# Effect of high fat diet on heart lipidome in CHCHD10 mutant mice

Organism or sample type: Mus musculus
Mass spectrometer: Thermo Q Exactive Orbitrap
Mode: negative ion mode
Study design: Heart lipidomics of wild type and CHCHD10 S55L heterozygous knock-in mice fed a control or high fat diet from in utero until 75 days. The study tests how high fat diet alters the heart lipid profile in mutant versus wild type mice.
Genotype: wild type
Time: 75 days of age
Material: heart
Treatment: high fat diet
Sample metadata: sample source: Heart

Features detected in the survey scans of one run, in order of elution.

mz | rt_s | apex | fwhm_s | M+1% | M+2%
706.941 | 1645 | 7.8e4 | 9 | 46 | 35
1064.814 | 1645 | 7.6e4 | 6 | - | -
571.870 | 1645 | 6.2e4 | 9 | - | -
918.810 | 1645 | 6.2e4 | 9 | - | -
239.950 | 1645 | 6.0e4 | 7 | - | -
1013.816 | 1645 | 5.5e4 | 6 | - | -
707.845 | 1645 | 4.5e4 | 5 | - | -
225.898 | 1645 | 4.5e4 | 7 | - | -
847.816 | 1645 | 4.1e4 | 5 | - | -
233.931 | 1645 | 4.1e4 | 9 | - | -
238.932 | 1645 | 4.0e4 | 12 | - | -
331.000 | 1645 | 3.8e4 | 12 | - | -
986.798 | 1645 | 3.8e4 | 9 | - | -
1132.800 | 1645 | 3.8e4 | 6 | - | -
716.843 | 1645 | 3.6e4 | 6 | - | -
235.927 | 1646 | 2.9e5 | 7 | 12 | -
808.836 | 1646 | 2.8e5 | 6 | - | -
876.824 | 1646 | 1.9e5 | 6 | - | -
944.812 | 1646 | 1.4e5 | 7 | 63 | -
689.852 | 1646 | 1.1e5 | 9 | - | -
514.894 | 1646 | 1.1e5 | 9 | - | -
621.864 | 1646 | 1.1e5 | 11 | - | -
1012.800 | 1646 | 1.0e5 | 6 | - | -
582.882 | 1646 | 1.0e5 | 6 | - | -
996.826 | 1646 | 1.0e5 | 6 | - | -
757.839 | 1646 | 8.7e4 | 9 | - | -
650.869 | 1646 | 8.6e4 | 7 | - | -
893.814 | 1646 | 7.5e4 | 7 | - | -
825.826 | 1646 | 7.5e4 | 7 | - | -
1080.788 | 1646 | 7.2e4 | 6 | 53 | -
850.822 | 1646 | 6.8e4 | 10 | - | -
1148.775 | 1646 | 6.4e4 | 5 | - | -
718.857 | 1646 | 6.2e4 | 6 | - | -
662.837 | 1646 | 6.0e4 | 12 | - | -
730.821 | 1646 | 5.5e4 | 5 | - | -
786.844 | 1646 | 5.2e4 | 6 | - | -
961.803 | 1646 | 5.1e4 | 7 | - | -
594.844 | 1646 | 4.2e4 | 6 | - | -
617.853 | 1646 | 4.1e4 | 7 | - | -
538.885 | 1646 | 4.1e4 | 9 | - | -
